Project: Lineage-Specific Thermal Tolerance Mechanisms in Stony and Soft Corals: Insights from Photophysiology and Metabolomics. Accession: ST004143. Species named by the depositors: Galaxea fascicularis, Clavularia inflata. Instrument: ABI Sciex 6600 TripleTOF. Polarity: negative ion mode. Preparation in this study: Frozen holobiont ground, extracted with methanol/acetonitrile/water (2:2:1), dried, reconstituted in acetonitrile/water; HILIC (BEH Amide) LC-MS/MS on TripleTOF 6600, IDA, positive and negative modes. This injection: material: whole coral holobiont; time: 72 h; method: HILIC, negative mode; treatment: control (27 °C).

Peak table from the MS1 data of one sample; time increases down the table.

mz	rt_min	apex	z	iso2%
251.078	6.95	3.4e3	-	-
145.061	6.95	1.9e3	-	-
415.144	6.97	2.1e4	1	3
478.139	6.97	1.9e4	1	3
333.058	6.97	7.4e3	1	-
445.130	6.97	3.4e3	-	-
473.172	6.98	5.3e3	1	99
558.324	7.00	4.6e3	1	-
643.278	7.00	3.1e3	1	-
607.182	7.03	2.2e3	1	-
629.263	7.05	5.3e3	1	5
565.045	7.07	3.3e3	-	-
998.311	7.07	3.2e3	-	-
536.136	7.08	3.3e3	1	-
396.053	7.09	1.0e4	1	10
154.062	7.09	2.7e3	-	-
615.247	7.11	7.3e3	1	-
300.049	7.13	4.5e3	-	-
364.019	7.13	2.0e3	-	-
566.156	7.14	5.1e3	1	-
503.160	7.14	3.5e3	-	-
141.016	7.16	3.9e3	-	-
870.502	7.18	5.5e3	1	12
445.051	7.19	4.1e3	1	-
216.135	7.20	2.6e3	-	-
232.130	7.20	2.3e3	-	-
302.146	7.21	2.1e3	-	-
601.231	7.24	3.8e3	1	-
259.140	7.25	4.1e3	1	-
659.251	7.28	4.0e3	1	-
341.108	7.33	3.6e3	-	-
757.323	7.33	2.1e3	-	-
503.160	7.34	9.1e3	1	-
566.156	7.35	2.6e4	1	5
563.181	7.35	2.7e3	1	-
275.088	7.35	2.6e3	1	-
230.125	7.35	2.3e3	-	-
743.305	7.39	2.9e3	1	-
729.290	7.44	3.1e3	1	10
699.305	7.46	2.1e3	1	-
60.017	7.61	2.9e3	-	-
543.265	7.81	1.9e3	-	-
559.119	7.87	7.0e3	1	-
553.110	7.87	6.2e3	1	-
575.091	7.87	2.5e3	-	-
537.139	7.88	2.2e4	1	11
257.078	7.88	9.2e3	1	-
529.248	7.91	3.0e3	1	-
257.579	7.91	2.1e3	-	-
336.898	7.92	2.2e3	-	-
132.981	7.95	2.1e3	-	-
422.828	7.95	2.0e3	-	-
201.025	7.96	3.4e4	-	-
217.003	7.96	1.9e4	1	-
238.891	7.96	1.7e4	-	-
340.836	7.96	8.3e3	-	-
174.992	7.96	7.3e3	-	-
400.847	7.96	5.5e3	1	16
159.014	7.97	5.7e3	-	-
202.027	8.01	7.1e3	-	-
1118.233	8.01	5.2e3	1	-
559.115	8.01	3.9e3	-	-
543.262	8.02	3.0e3	1	-
203.023	8.03	6.1e3	-	-
728.208	8.05	3.3e3	1	-
665.212	8.06	4.8e3	1	-
725.235	8.06	1.9e3	1	-
644.205	8.09	2.1e4	1	7
321.598	8.09	3.4e3	-	-
529.246	8.09	2.7e3	1	-
666.181	8.09	2.4e3	1	-
1193.381	8.12	1.9e3	1	-
797.255	8.18	3.9e3	1	11
398.824	8.25	1.1e4	-	-
420.799	8.25	2.0e3	-	-
191.019	8.27	2.5e3	-	-
662.206	8.31	3.3e3	2	-
632.197	8.32	1.1e4	2	-
959.310	8.37	2.2e3	1	17
478.790	8.40	1.9e3	-	-
338.893	8.50	3.8e3	-	-
267.146	9.22	3.3e3	-	-
96.970	9.37	1.9e3	-	-
78.959	9.39	6.4e3	-	-
236.992	9.49	3.9e3	-	-
439.111	9.55	2.9e3	-	-
517.088	9.58	2.3e3	1	21
195.905	9.66	4.3e3	-	-
337.903	9.68	1.3e4	-	-
339.903	9.68	6.6e3	-	-
176.895	9.68	2.5e3	-	-
196.904	9.68	2.4e3	-	-
154.947	9.71	3.4e4	-	-
172.958	9.71	3.1e4	-	-
174.954	9.71	3.5e3	-	-
233.924	9.71	2.9e3	-	-
166.983	9.72	5.1e3	-	-
196.993	9.72	3.8e3	-	-
173.957	9.72	3.2e3	-	-
232.924	9.73	2.0e4	-	-
